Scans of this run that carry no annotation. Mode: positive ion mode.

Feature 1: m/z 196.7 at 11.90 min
55.4 | 0.501
73.6 | 0.258
73.6 | 0.389
83.0 | 0.231
87.4 | 0.127
87.4 | 0.189
87.4 | 0.095
90.2 | 0.111
124.2 | 0.089
142.0 | 0.109
184.0 | 0.120
196.6 | 0.330
196.6 | 0.254
196.7 | 1.000
196.7 | 0.193
196.7 | 0.194
196.8 | 0.327
196.8 | 0.086

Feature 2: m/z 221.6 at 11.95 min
73.6 | 0.051
73.6 | 0.123
73.6 | 0.071
83.0 | 0.060
87.4 | 0.056
87.4 | 0.046
196.6 | 0.033
196.6 | 0.121
196.6 | 0.080
196.7 | 0.323
196.7 | 0.051
196.8 | 0.101
202.0 | 0.135
202.1 | 0.033
202.1 | 0.562
202.1 | 0.034
202.2 | 0.131
221.6 | 1.000

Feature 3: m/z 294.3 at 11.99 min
73.6 | 0.162
83.0 | 0.038
87.4 | 0.068
124.1 | 0.025
135.0 | 0.020
140.8 | 0.023
154.1 | 0.022
180.8 | 0.025
183.9 | 0.031
196.6 | 0.104
196.7 | 0.350
196.8 | 0.105
202.1 | 0.577
221.6 | 1.000
245.4 | 0.029
280.3 | 0.027
294.3 | 0.502

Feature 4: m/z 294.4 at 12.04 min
73.6 | 0.129
83.0 | 0.053
87.4 | 0.063
102.1 | 0.021
119.0 | 0.022
139.9 | 0.029
153.2 | 0.024
184.0 | 0.030
196.6 | 0.091
196.7 | 0.311
196.8 | 0.096
196.9 | 0.028
202.1 | 0.544
221.6 | 1.000
257.9 | 0.023
268.7 | 0.022
289.6 | 0.029
294.4 | 0.439

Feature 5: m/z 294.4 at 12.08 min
73.6 | 0.181
83.0 | 0.063
87.4 | 0.033
87.4 | 0.074
138.0 | 0.035
196.6 | 0.098
196.6 | 0.075
196.7 | 0.337
196.7 | 0.069
196.8 | 0.096
202.0 | 0.172
202.1 | 0.572
202.1 | 0.050
202.2 | 0.171
221.6 | 1.000
294.3 | 0.503
294.4 | 0.032
294.5 | 0.031

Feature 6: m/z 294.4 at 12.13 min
83.0 | 0.056
87.4 | 0.069
87.4 | 0.034
95.7 | 0.025
140.8 | 0.029
184.0 | 0.032
196.6 | 0.104
196.6 | 0.081
196.7 | 0.332
196.7 | 0.064
196.8 | 0.096
202.0 | 0.128
202.1 | 0.563
202.2 | 0.148
221.6 | 0.040
221.6 | 1.000
294.3 | 0.148
294.3 | 0.439

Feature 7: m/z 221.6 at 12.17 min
53.2 | 0.027
60.0 | 0.027
62.6 | 0.033
73.6 | 0.174
83.0 | 0.047
87.4 | 0.031
87.4 | 0.058
126.2 | 0.027
183.2 | 0.032
184.0 | 0.036
196.6 | 0.111
196.7 | 0.315
196.8 | 0.110
202.0 | 0.140
202.1 | 0.554
202.2 | 0.144
202.5 | 0.027
221.6 | 1.000

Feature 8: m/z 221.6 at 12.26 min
59.1 | 0.024
62.3 | 0.027
73.0 | 0.023
73.6 | 0.126
83.0 | 0.054
87.4 | 0.076
154.0 | 0.022
161.1 | 0.026
181.0 | 0.023
183.0 | 0.024
183.9 | 0.027
196.6 | 0.091
196.7 | 0.321
196.8 | 0.099
202.0 | 0.137
202.1 | 0.548
221.6 | 1.000

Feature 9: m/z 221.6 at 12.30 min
55.2 | 0.025
73.6 | 0.154
78.0 | 0.021
83.0 | 0.056
87.4 | 0.067
117.7 | 0.025
140.9 | 0.021
180.0 | 0.026
183.9 | 0.028
188.0 | 0.023
196.6 | 0.092
196.7 | 0.329
196.8 | 0.098
202.1 | 0.548
202.5 | 0.028
221.6 | 1.000

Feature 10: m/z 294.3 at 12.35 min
87.4 | 0.062
87.4 | 0.031
89.9 | 0.030
140.8 | 0.033
196.6 | 0.086
196.6 | 0.075
196.7 | 0.305
196.7 | 0.059
196.8 | 0.107
202.0 | 0.126
202.1 | 0.569
202.1 | 0.074
202.2 | 0.135
202.3 | 0.027
221.6 | 1.000
294.3 | 0.042
294.3 | 0.433
294.4 | 0.068

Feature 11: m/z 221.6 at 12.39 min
57.0 | 0.022
73.6 | 0.139
74.0 | 0.024
83.0 | 0.063
87.4 | 0.069
139.0 | 0.022
140.9 | 0.022
183.5 | 0.031
186.0 | 0.027
196.6 | 0.123
196.7 | 0.323
196.8 | 0.088
202.0 | 0.163
202.1 | 0.542
202.2 | 0.162
202.5 | 0.034
210.0 | 0.025
221.6 | 1.000

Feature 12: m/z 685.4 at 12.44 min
196.6 | 0.112
196.6 | 0.079
196.7 | 0.311
196.7 | 0.041
196.8 | 0.094
202.0 | 0.135
202.1 | 0.054
202.1 | 0.558
202.1 | 0.048
202.2 | 0.131
221.6 | 0.039
221.6 | 1.000
294.3 | 0.428
312.1 | 0.042
332.0 | 0.184
363.9 | 0.048
441.3 | 0.133
563.3 | 0.059

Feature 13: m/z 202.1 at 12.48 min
55.4 | 0.268
73.6 | 0.275
83.0 | 0.081
87.4 | 0.068
87.4 | 0.101
140.6 | 0.054
184.0 | 0.063
196.6 | 0.172
196.6 | 0.134
196.7 | 0.543
196.7 | 0.127
196.8 | 0.166
196.8 | 0.062
202.0 | 0.215
202.1 | 0.060
202.1 | 1.000
202.1 | 0.094
202.2 | 0.215

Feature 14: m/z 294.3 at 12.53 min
73.6 | 0.169
83.0 | 0.050
85.1 | 0.023
87.4 | 0.062
89.9 | 0.024
121.3 | 0.027
126.2 | 0.027
135.0 | 0.019
183.9 | 0.031
191.0 | 0.030
196.6 | 0.106
196.7 | 0.313
196.8 | 0.102
202.1 | 0.553
221.6 | 1.000
269.6 | 0.029
280.4 | 0.031
294.3 | 0.437

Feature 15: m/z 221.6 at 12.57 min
50.9 | 0.023
63.0 | 0.023
66.3 | 0.025
73.6 | 0.115
83.0 | 0.070
87.4 | 0.059
88.1 | 0.029
90.1 | 0.026
140.8 | 0.027
161.1 | 0.024
183.9 | 0.028
196.6 | 0.095
196.7 | 0.313
196.8 | 0.094
202.1 | 0.567
202.2 | 0.148
221.6 | 1.000

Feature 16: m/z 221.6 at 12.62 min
53.1 | 0.021
65.1 | 0.021
73.6 | 0.133
83.0 | 0.061
87.4 | 0.063
119.6 | 0.028
125.8 | 0.024
130.1 | 0.023
147.7 | 0.030
153.1 | 0.022
196.6 | 0.029
196.6 | 0.115
196.7 | 0.341
196.8 | 0.105
202.0 | 0.134
202.1 | 0.584
221.6 | 1.000

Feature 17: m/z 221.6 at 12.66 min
73.6 | 0.164
83.0 | 0.069
87.4 | 0.028
87.4 | 0.077
87.4 | 0.035
107.0 | 0.029
196.6 | 0.098
196.6 | 0.073
196.7 | 0.336
196.7 | 0.042
196.8 | 0.118
202.0 | 0.164
202.1 | 0.584
202.2 | 0.162
202.3 | 0.040
221.6 | 1.000
221.6 | 0.078
221.7 | 0.034

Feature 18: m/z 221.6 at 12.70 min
73.6 | 0.092
73.6 | 0.128
83.0 | 0.056
87.4 | 0.071
87.4 | 0.031
100.9 | 0.028
196.6 | 0.089
196.6 | 0.077
196.7 | 0.334
196.7 | 0.064
196.8 | 0.096
196.8 | 0.036
202.0 | 0.159
202.1 | 0.577
202.1 | 0.036
202.2 | 0.156
221.6 | 1.000
221.6 | 0.042

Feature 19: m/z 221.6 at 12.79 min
53.3 | 0.029
62.6 | 0.028
73.6 | 0.188
83.0 | 0.072
87.4 | 0.044
87.4 | 0.070
87.4 | 0.040
196.6 | 0.080
196.6 | 0.078
196.7 | 0.329
196.7 | 0.055
196.8 | 0.108
202.0 | 0.160
202.1 | 0.578
202.2 | 0.165
221.6 | 0.044
221.6 | 1.000
221.6 | 0.046

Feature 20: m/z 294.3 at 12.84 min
73.6 | 0.135
77.6 | 0.026
83.0 | 0.071
87.4 | 0.073
102.5 | 0.030
118.0 | 0.024
173.0 | 0.026
183.9 | 0.034
189.0 | 0.023
196.6 | 0.111
196.7 | 0.340
196.8 | 0.094
202.0 | 0.144
202.1 | 0.527
221.6 | 1.000
260.1 | 0.026
287.0 | 0.026
294.3 | 0.428

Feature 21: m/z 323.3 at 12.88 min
76.6 | 0.024
83.0 | 0.078
87.4 | 0.086
89.9 | 0.031
108.2 | 0.022
163.1 | 0.024
183.8 | 0.032
196.6 | 0.111
196.7 | 0.331
196.8 | 0.109
202.0 | 0.149
202.1 | 0.575
202.2 | 0.152
221.6 | 1.000
294.3 | 0.498
302.2 | 0.029
307.9 | 0.022
312.1 | 0.029

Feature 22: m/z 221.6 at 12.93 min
73.6 | 0.163
73.6 | 0.049
83.0 | 0.074
87.4 | 0.067
87.4 | 0.036
180.2 | 0.030
196.6 | 0.040
196.6 | 0.110
196.6 | 0.077
196.7 | 0.046
196.7 | 0.325
196.7 | 0.047
196.8 | 0.104
202.0 | 0.168
202.1 | 0.568
202.1 | 0.075
202.2 | 0.158
221.6 | 1.000

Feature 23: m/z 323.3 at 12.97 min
76.1 | 0.023
83.0 | 0.060
87.4 | 0.058
89.0 | 0.030
101.2 | 0.022
148.7 | 0.028
184.0 | 0.036
196.6 | 0.108
196.7 | 0.342
196.8 | 0.111
202.1 | 0.559
202.2 | 0.142
221.6 | 1.000
253.4 | 0.029
269.9 | 0.033
294.3 | 0.467
312.1 | 0.049

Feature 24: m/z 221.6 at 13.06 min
70.3 | 0.028
73.6 | 0.132
74.1 | 0.023
83.0 | 0.068
87.4 | 0.064
101.0 | 0.030
131.1 | 0.023
137.8 | 0.029
184.0 | 0.040
196.6 | 0.111
196.7 | 0.319
196.8 | 0.112
199.1 | 0.027
202.0 | 0.147
202.1 | 0.553
206.4 | 0.028
221.6 | 1.000

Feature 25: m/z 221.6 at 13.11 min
73.6 | 0.102
73.6 | 0.092
73.6 | 0.059
83.0 | 0.053
87.4 | 0.062
87.4 | 0.034
184.0 | 0.040
196.6 | 0.101
196.7 | 0.078
196.7 | 0.329
196.7 | 0.033
196.8 | 0.069
196.8 | 0.088
196.8 | 0.030
202.0 | 0.171
202.1 | 0.543
202.2 | 0.173
221.6 | 1.000

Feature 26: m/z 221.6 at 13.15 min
50.0 | 0.029
73.6 | 0.058
73.6 | 0.142
83.0 | 0.067
87.4 | 0.069
87.4 | 0.038
184.0 | 0.034
196.6 | 0.092
196.7 | 0.071
196.7 | 0.338
196.8 | 0.046
196.8 | 0.094
201.8 | 0.029
202.0 | 0.160
202.1 | 0.553
202.2 | 0.146
202.3 | 0.032
221.6 | 1.000

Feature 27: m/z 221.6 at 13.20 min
73.6 | 0.137
73.6 | 0.060
73.6 | 0.037
83.0 | 0.044
87.4 | 0.035
87.4 | 0.068
87.4 | 0.035
184.0 | 0.033
196.6 | 0.106
196.7 | 0.074
196.7 | 0.329
196.7 | 0.066
196.8 | 0.102
202.0 | 0.144
202.1 | 0.547
202.2 | 0.167
221.6 | 1.000
221.6 | 0.071

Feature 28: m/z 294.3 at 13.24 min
73.6 | 0.150
82.4 | 0.026
83.0 | 0.049
87.4 | 0.071
108.8 | 0.021
149.8 | 0.024
150.8 | 0.030
183.9 | 0.030
196.6 | 0.118
196.7 | 0.333
196.8 | 0.119
202.1 | 0.537
202.2 | 0.160
221.6 | 1.000
223.9 | 0.021
243.1 | 0.025
294.3 | 0.474
294.4 | 0.034

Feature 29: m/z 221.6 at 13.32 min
73.6 | 0.153
81.7 | 0.029
83.0 | 0.078
87.4 | 0.066
87.4 | 0.038
95.9 | 0.025
100.9 | 0.025
115.8 | 0.027
147.2 | 0.027
183.8 | 0.032
189.0 | 0.032
196.6 | 0.116
196.7 | 0.325
196.8 | 0.108
201.8 | 0.031
202.1 | 0.557
202.2 | 0.147
221.6 | 1.000

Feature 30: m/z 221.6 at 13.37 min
52.0 | 0.020
63.0 | 0.022
70.6 | 0.028
72.1 | 0.027
73.6 | 0.125
82.0 | 0.029
83.0 | 0.048
87.4 | 0.038
87.4 | 0.073
178.1 | 0.025
184.0 | 0.038
196.7 | 0.325
196.8 | 0.116
202.1 | 0.568
202.2 | 0.142
221.6 | 1.000

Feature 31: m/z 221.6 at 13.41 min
51.3 | 0.027
60.6 | 0.029
73.6 | 0.135
73.6 | 0.031
83.0 | 0.055
87.4 | 0.072
87.5 | 0.026
90.1 | 0.028
196.6 | 0.109
196.7 | 0.081
196.7 | 0.318
196.8 | 0.065
196.8 | 0.097
202.0 | 0.158
202.1 | 0.530
202.2 | 0.152
202.3 | 0.035
221.6 | 1.000

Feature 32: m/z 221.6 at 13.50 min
73.6 | 0.030
73.6 | 0.115
73.6 | 0.088
83.0 | 0.054
87.4 | 0.035
87.4 | 0.061
87.5 | 0.034
183.8 | 0.033
196.6 | 0.097
196.7 | 0.074
196.7 | 0.062
196.7 | 0.315
196.8 | 0.053
196.8 | 0.097
202.0 | 0.168
202.1 | 0.562
202.2 | 0.155
221.6 | 1.000

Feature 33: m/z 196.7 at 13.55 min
55.4 | 0.485
73.6 | 0.306
73.6 | 0.311
83.0 | 0.214
87.4 | 0.148
87.4 | 0.236
96.7 | 0.090
109.8 | 0.084
143.7 | 0.084
172.4 | 0.096
194.7 | 0.087
196.6 | 0.104
196.6 | 0.352
196.7 | 0.255
196.7 | 1.000
196.7 | 0.134
196.8 | 0.238
196.8 | 0.312

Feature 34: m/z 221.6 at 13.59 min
68.4 | 0.031
73.1 | 0.020
73.6 | 0.140
83.0 | 0.057
85.2 | 0.030
87.4 | 0.069
90.2 | 0.030
170.9 | 0.027
183.8 | 0.031
184.0 | 0.029
196.6 | 0.109
196.7 | 0.340
196.8 | 0.119
202.0 | 0.173
202.1 | 0.576
202.2 | 0.147
221.6 | 1.000

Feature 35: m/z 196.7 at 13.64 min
55.4 | 0.528
65.7 | 0.088
73.6 | 0.168
73.6 | 0.445
79.9 | 0.083
83.0 | 0.172
87.4 | 0.177
87.4 | 0.098
90.1 | 0.083
144.1 | 0.082
166.5 | 0.083
183.9 | 0.084
196.6 | 0.114
196.6 | 0.336
196.7 | 0.241
196.7 | 1.000
196.8 | 0.179
196.8 | 0.281

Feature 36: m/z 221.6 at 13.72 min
73.6 | 0.097
73.6 | 0.092
83.0 | 0.067
87.4 | 0.053
140.8 | 0.039
196.6 | 0.104
196.7 | 0.077
196.7 | 0.338
196.7 | 0.040
196.8 | 0.055
196.8 | 0.100
202.0 | 0.155
202.1 | 0.044
202.1 | 0.575
202.1 | 0.040
202.2 | 0.157
221.6 | 1.000
221.6 | 0.046

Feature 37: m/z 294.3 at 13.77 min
73.6 | 0.135
83.0 | 0.060
87.4 | 0.079
196.6 | 0.095
196.7 | 0.096
196.7 | 0.338
196.8 | 0.061
196.8 | 0.124
202.0 | 0.165
202.1 | 0.061
202.1 | 0.557
202.1 | 0.067
202.2 | 0.162
221.6 | 1.000
294.2 | 0.036
294.3 | 0.036
294.3 | 0.465
294.3 | 0.040

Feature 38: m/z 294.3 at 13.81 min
73.6 | 0.131
83.0 | 0.049
87.4 | 0.077
90.1 | 0.028
103.0 | 0.026
183.8 | 0.032
196.6 | 0.109
196.7 | 0.339
196.8 | 0.105
202.1 | 0.567
202.2 | 0.140
221.6 | 1.000
227.9 | 0.029
257.2 | 0.024
275.0 | 0.022
294.3 | 0.460

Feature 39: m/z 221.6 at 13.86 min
57.5 | 0.026
65.9 | 0.025
73.2 | 0.026
73.6 | 0.115
82.0 | 0.025
83.0 | 0.049
87.4 | 0.042
87.4 | 0.061
116.2 | 0.028
140.8 | 0.033
196.6 | 0.103
196.7 | 0.332
196.8 | 0.095
201.8 | 0.024
202.0 | 0.169
202.1 | 0.551
202.2 | 0.150
221.6 | 1.000

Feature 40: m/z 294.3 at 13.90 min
73.6 | 0.125
83.0 | 0.052
87.4 | 0.038
87.4 | 0.070
183.9 | 0.030
196.6 | 0.033
196.6 | 0.037
196.6 | 0.096
196.7 | 0.069
196.7 | 0.328
196.7 | 0.041
196.8 | 0.057
196.8 | 0.088
202.0 | 0.161
202.1 | 0.556
202.2 | 0.170
221.6 | 1.000
294.3 | 0.424

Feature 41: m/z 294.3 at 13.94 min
73.6 | 0.186
78.8 | 0.026
83.0 | 0.062
87.4 | 0.070
89.8 | 0.032
108.4 | 0.024
168.6 | 0.026
183.8 | 0.031
196.6 | 0.106
196.7 | 0.333
196.8 | 0.091
201.8 | 0.033
202.0 | 0.154
202.1 | 0.566
202.2 | 0.158
219.0 | 0.023
221.6 | 1.000
294.3 | 0.499

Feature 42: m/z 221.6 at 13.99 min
73.6 | 0.067
73.6 | 0.081
73.6 | 0.099
73.6 | 0.042
83.0 | 0.052
87.4 | 0.034
87.4 | 0.068
196.6 | 0.105
196.7 | 0.094
196.7 | 0.316
196.7 | 0.057
196.8 | 0.068
196.8 | 0.113
201.8 | 0.028
202.0 | 0.139
202.1 | 0.576
202.2 | 0.137
221.6 | 1.000

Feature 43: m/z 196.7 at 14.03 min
55.4 | 0.513
65.3 | 0.085
73.6 | 0.373
83.0 | 0.201
87.4 | 0.120
87.4 | 0.219
121.1 | 0.077
126.4 | 0.093
138.0 | 0.073
152.1 | 0.070
183.9 | 0.081
196.6 | 0.289
196.7 | 1.000
196.8 | 0.323

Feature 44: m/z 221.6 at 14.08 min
73.6 | 0.067
73.6 | 0.142
83.0 | 0.059
87.4 | 0.041
87.4 | 0.031
87.4 | 0.069
87.4 | 0.039
183.9 | 0.030
184.0 | 0.035
196.6 | 0.095
196.7 | 0.080
196.7 | 0.319
196.8 | 0.063
196.8 | 0.100
202.0 | 0.149
202.1 | 0.555
202.2 | 0.158
221.6 | 1.000

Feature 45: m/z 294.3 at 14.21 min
71.9 | 0.029
73.6 | 0.031
73.6 | 0.166
82.1 | 0.025
83.0 | 0.054
87.4 | 0.068
139.2 | 0.027
140.7 | 0.027
170.8 | 0.028
183.7 | 0.028
196.6 | 0.105
196.7 | 0.321
196.8 | 0.090
202.0 | 0.167
202.1 | 0.557
221.6 | 1.000
294.2 | 0.474

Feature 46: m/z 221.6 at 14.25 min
53.0 | 0.021
72.9 | 0.025
73.6 | 0.137
83.0 | 0.060
84.1 | 0.022
87.4 | 0.063
97.0 | 0.024
101.4 | 0.030
142.2 | 0.021
196.7 | 0.100
196.7 | 0.325
196.8 | 0.109
200.2 | 0.028
202.1 | 0.574
202.2 | 0.159
221.6 | 1.000

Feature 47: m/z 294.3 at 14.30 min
73.6 | 0.132
83.0 | 0.048
87.4 | 0.036
87.4 | 0.053
87.5 | 0.031
129.3 | 0.029
140.5 | 0.030
196.6 | 0.099
196.7 | 0.106
196.7 | 0.334
196.8 | 0.068
196.8 | 0.082
202.0 | 0.151
202.1 | 0.566
202.2 | 0.158
202.5 | 0.028
221.6 | 1.000
294.3 | 0.454

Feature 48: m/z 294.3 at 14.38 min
73.6 | 0.170
83.0 | 0.051
87.4 | 0.082
87.5 | 0.042
111.3 | 0.030
183.9 | 0.035
196.6 | 0.082
196.7 | 0.071
196.7 | 0.335
196.8 | 0.073
196.8 | 0.098
202.0 | 0.146
202.1 | 0.553
202.1 | 0.032
202.2 | 0.161
202.3 | 0.031
221.6 | 1.000
294.3 | 0.486

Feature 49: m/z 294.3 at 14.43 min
73.6 | 0.169
83.0 | 0.060
87.4 | 0.029
87.4 | 0.065
196.6 | 0.093
196.7 | 0.096
196.7 | 0.318
196.8 | 0.057
196.8 | 0.117
201.9 | 0.030
202.0 | 0.158
202.1 | 0.558
202.2 | 0.161
221.6 | 1.000
221.8 | 0.031
294.3 | 0.063
294.3 | 0.499
294.3 | 0.059

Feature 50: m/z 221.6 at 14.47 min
68.1 | 0.027
73.6 | 0.045
73.6 | 0.145
83.0 | 0.060
87.4 | 0.036
87.4 | 0.063
87.5 | 0.028
196.6 | 0.111
196.7 | 0.068
196.7 | 0.342
196.8 | 0.068
196.8 | 0.102
201.8 | 0.031
202.0 | 0.165
202.1 | 0.542
202.2 | 0.156
202.3 | 0.039
221.6 | 1.000

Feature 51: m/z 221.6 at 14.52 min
73.6 | 0.103
73.6 | 0.095
73.6 | 0.031
83.0 | 0.061
87.4 | 0.051
94.5 | 0.028
103.5 | 0.029
183.3 | 0.030
196.6 | 0.096
196.6 | 0.028
196.7 | 0.077
196.7 | 0.317
196.8 | 0.109
202.0 | 0.160
202.1 | 0.583
202.2 | 0.167
221.6 | 1.000
221.7 | 0.037

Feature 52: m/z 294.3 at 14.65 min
70.4 | 0.025
73.6 | 0.123
82.5 | 0.025
83.0 | 0.067
87.4 | 0.067
182.4 | 0.025
183.1 | 0.025
183.9 | 0.037
184.0 | 0.032
196.6 | 0.100
196.7 | 0.337
196.8 | 0.120
202.0 | 0.150
202.1 | 0.578
218.0 | 0.031
221.6 | 1.000
266.5 | 0.030
294.3 | 0.450

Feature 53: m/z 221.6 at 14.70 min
71.0 | 0.024
73.6 | 0.120
76.6 | 0.024
83.0 | 0.048
87.4 | 0.068
96.9 | 0.020
116.9 | 0.022
160.0 | 0.023
177.9 | 0.024
183.9 | 0.024
195.7 | 0.023
196.7 | 0.321
196.8 | 0.099
202.1 | 0.558
221.6 | 1.000

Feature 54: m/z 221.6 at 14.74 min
73.6 | 0.157
83.0 | 0.063
87.4 | 0.040
87.4 | 0.033
87.4 | 0.064
87.4 | 0.044
157.8 | 0.030
183.9 | 0.035
196.6 | 0.109
196.7 | 0.079
196.7 | 0.318
196.8 | 0.061
196.8 | 0.096
196.8 | 0.032
202.0 | 0.149
202.1 | 0.559
202.2 | 0.153
221.6 | 1.000

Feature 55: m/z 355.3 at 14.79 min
87.4 | 0.046
87.4 | 0.060
87.5 | 0.042
196.6 | 0.097
196.7 | 0.085
196.7 | 0.322
196.8 | 0.062
196.8 | 0.101
202.0 | 0.161
202.1 | 0.581
202.1 | 0.039
202.2 | 0.143
202.3 | 0.043
221.6 | 1.000
294.3 | 0.479
295.3 | 0.435
296.3 | 0.284
332.0 | 0.184

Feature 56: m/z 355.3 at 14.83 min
87.4 | 0.069
89.6 | 0.028
119.9 | 0.026
161.0 | 0.027
183.9 | 0.034
196.6 | 0.035
196.6 | 0.105
196.7 | 0.326
196.8 | 0.104
202.0 | 0.153
202.1 | 0.556
202.2 | 0.154
221.6 | 1.000
294.3 | 0.457
295.3 | 0.506
296.3 | 0.323
312.1 | 0.037
332.0 | 0.197

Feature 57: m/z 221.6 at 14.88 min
50.7 | 0.024
52.7 | 0.025
73.6 | 0.135
83.0 | 0.057
87.4 | 0.068
109.0 | 0.023
114.9 | 0.023
129.3 | 0.025
146.1 | 0.023
183.9 | 0.029
196.6 | 0.106
196.7 | 0.321
196.8 | 0.128
196.8 | 0.027
201.9 | 0.037
202.1 | 0.567
202.2 | 0.177
221.6 | 1.000

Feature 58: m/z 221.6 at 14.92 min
73.6 | 0.106
73.6 | 0.108
83.0 | 0.063
87.4 | 0.071
87.5 | 0.034
90.1 | 0.039
196.6 | 0.101
196.7 | 0.086
196.7 | 0.329
196.7 | 0.041
196.8 | 0.067
196.8 | 0.107
196.8 | 0.036
202.0 | 0.167
202.1 | 0.555
202.2 | 0.167
221.6 | 1.000
221.6 | 0.045

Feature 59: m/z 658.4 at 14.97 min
183.9 | 0.036
196.6 | 0.101
196.7 | 0.082
196.7 | 0.324
196.7 | 0.055
196.8 | 0.061
196.8 | 0.099
202.0 | 0.181
202.1 | 0.562
202.2 | 0.161
221.6 | 1.000
294.3 | 0.091
294.3 | 0.466
294.4 | 0.062
312.1 | 0.040
332.0 | 0.182
363.9 | 0.043
563.2 | 0.069

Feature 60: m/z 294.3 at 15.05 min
73.6 | 0.073
73.6 | 0.143
83.0 | 0.053
87.4 | 0.056
87.5 | 0.055
183.9 | 0.032
190.2 | 0.027
196.6 | 0.032
196.6 | 0.101
196.7 | 0.095
196.7 | 0.328
196.8 | 0.067
196.8 | 0.091
202.0 | 0.155
202.1 | 0.559
202.2 | 0.155
221.6 | 1.000
294.3 | 0.449

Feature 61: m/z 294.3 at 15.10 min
73.6 | 0.147
81.6 | 0.024
83.0 | 0.068
87.4 | 0.061
100.0 | 0.033
102.8 | 0.022
183.9 | 0.037
196.6 | 0.119
196.7 | 0.338
196.8 | 0.119
201.8 | 0.030
202.0 | 0.157
202.1 | 0.571
203.0 | 0.023
206.0 | 0.024
221.6 | 1.000
250.1 | 0.023
294.3 | 0.471

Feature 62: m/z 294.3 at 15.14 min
73.6 | 0.146
83.0 | 0.066
87.4 | 0.033
87.4 | 0.070
140.8 | 0.029
162.0 | 0.023
183.4 | 0.030
183.7 | 0.032
188.2 | 0.021
196.6 | 0.110
196.7 | 0.326
196.8 | 0.118
202.0 | 0.153
202.1 | 0.563
202.2 | 0.148
221.6 | 1.000
294.3 | 0.467

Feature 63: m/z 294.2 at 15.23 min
73.6 | 0.137
83.0 | 0.071
87.4 | 0.058
89.9 | 0.032
96.3 | 0.022
131.0 | 0.025
183.1 | 0.024
183.9 | 0.036
196.6 | 0.101
196.7 | 0.343
196.8 | 0.102
202.0 | 0.151
202.1 | 0.575
221.6 | 1.000
256.9 | 0.023
294.3 | 0.443

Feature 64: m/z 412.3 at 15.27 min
183.3 | 0.033
183.9 | 0.032
196.6 | 0.112
196.7 | 0.083
196.7 | 0.336
196.8 | 0.063
196.8 | 0.107
202.0 | 0.160
202.1 | 0.567
202.2 | 0.170
221.6 | 1.000
294.3 | 0.070
294.3 | 0.500
312.1 | 0.032
320.3 | 0.091
332.0 | 0.173
360.3 | 0.033
360.5 | 0.036

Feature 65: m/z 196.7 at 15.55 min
55.4 | 0.517
64.8 | 0.076
73.6 | 0.298
83.0 | 0.118
87.4 | 0.154
87.4 | 0.125
114.1 | 0.078
131.1 | 0.059
140.1 | 0.062
147.7 | 0.080
183.9 | 0.098
196.6 | 0.355
196.7 | 1.000
196.8 | 0.321

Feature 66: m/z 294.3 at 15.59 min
73.6 | 0.144
83.0 | 0.057
87.4 | 0.062
89.4 | 0.024
89.8 | 0.029
107.1 | 0.029
165.9 | 0.026
172.0 | 0.021
181.4 | 0.026
196.6 | 0.029
196.6 | 0.106
196.7 | 0.321
196.8 | 0.116
202.1 | 0.564
221.6 | 1.000
294.3 | 0.464

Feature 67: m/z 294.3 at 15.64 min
73.6 | 0.145
83.0 | 0.052
87.4 | 0.064
109.7 | 0.027
134.1 | 0.026
172.3 | 0.026
183.2 | 0.025
196.6 | 0.095
196.7 | 0.337
196.8 | 0.108
202.0 | 0.162
202.1 | 0.549
202.2 | 0.165
211.9 | 0.026
221.6 | 1.000
226.2 | 0.026
282.4 | 0.025
294.3 | 0.461

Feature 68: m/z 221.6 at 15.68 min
73.6 | 0.161
83.0 | 0.054
87.4 | 0.036
87.4 | 0.079
189.0 | 0.033
196.6 | 0.039
196.6 | 0.086
196.7 | 0.092
196.7 | 0.347
196.7 | 0.035
196.8 | 0.056
196.8 | 0.093
201.8 | 0.040
202.0 | 0.173
202.1 | 0.583
202.1 | 0.059
202.2 | 0.184
221.6 | 1.000

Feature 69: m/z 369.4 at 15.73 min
114.1 | 0.039
196.6 | 0.099
196.7 | 0.056
196.7 | 0.332
196.8 | 0.065
196.8 | 0.110
202.0 | 0.170
202.1 | 0.540
202.2 | 0.162
221.6 | 1.000
294.3 | 0.044
294.3 | 0.477
294.4 | 0.067
294.4 | 0.039
309.3 | 0.929
310.3 | 0.657
332.0 | 0.181
360.4 | 0.043

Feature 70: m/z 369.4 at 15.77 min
183.9 | 0.041
196.6 | 0.041
196.6 | 0.107
196.7 | 0.090
196.7 | 0.352
196.8 | 0.064
196.8 | 0.100
202.0 | 0.144
202.1 | 0.081
202.1 | 0.562
202.2 | 0.153
221.6 | 1.000
221.6 | 0.063
294.3 | 0.488
309.3 | 0.684
310.3 | 0.521
311.3 | 0.046
332.0 | 0.193

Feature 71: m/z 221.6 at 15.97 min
70.6 | 0.028
73.6 | 0.160
83.0 | 0.051
87.4 | 0.063
90.1 | 0.030
108.0 | 0.024
108.5 | 0.030
129.3 | 0.029
134.0 | 0.023
184.0 | 0.028
194.2 | 0.024
196.6 | 0.095
196.7 | 0.338
196.8 | 0.103
202.0 | 0.156
202.1 | 0.554
221.6 | 1.000

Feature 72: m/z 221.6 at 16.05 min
73.6 | 0.044
73.6 | 0.156
83.0 | 0.056
87.4 | 0.041
87.4 | 0.066
140.8 | 0.030
196.6 | 0.037
196.6 | 0.132
196.7 | 0.066
196.7 | 0.320
196.8 | 0.080
196.8 | 0.105
196.8 | 0.034
202.0 | 0.163
202.1 | 0.568
202.2 | 0.156
221.6 | 1.000
221.6 | 0.061

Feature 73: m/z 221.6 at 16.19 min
57.0 | 0.028
62.1 | 0.029
73.6 | 0.162
83.0 | 0.049
87.4 | 0.031
87.4 | 0.068
87.5 | 0.042
196.6 | 0.108
196.7 | 0.080
196.7 | 0.324
196.8 | 0.084
196.8 | 0.093
202.0 | 0.032
202.0 | 0.157
202.1 | 0.559
202.2 | 0.173
221.6 | 1.000
221.6 | 0.044

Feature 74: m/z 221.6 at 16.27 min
55.5 | 0.026
69.2 | 0.026
73.6 | 0.151
74.3 | 0.028
83.0 | 0.054
87.4 | 0.061
101.4 | 0.026
113.1 | 0.027
123.1 | 0.021
162.9 | 0.026
183.9 | 0.025
196.6 | 0.126
196.7 | 0.329
196.8 | 0.108
202.0 | 0.172
202.1 | 0.558
215.0 | 0.023
221.6 | 1.000

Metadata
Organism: Actinomycetes
Study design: Actinomycete strains were extracted with different solvents and profiled by LC-MS/MS to mine peptides and other novel compounds. The design compares extracts of several strains and extraction fractions.
Preparation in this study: Actinomycete culture extracts (ethyl acetate, DCM/MeOH and other fractions); UltiMate 3000 UPLC with Bruker Maxis Q-TOF, ESI.
Study: T ISH SEVEN STRAIN MODELLING
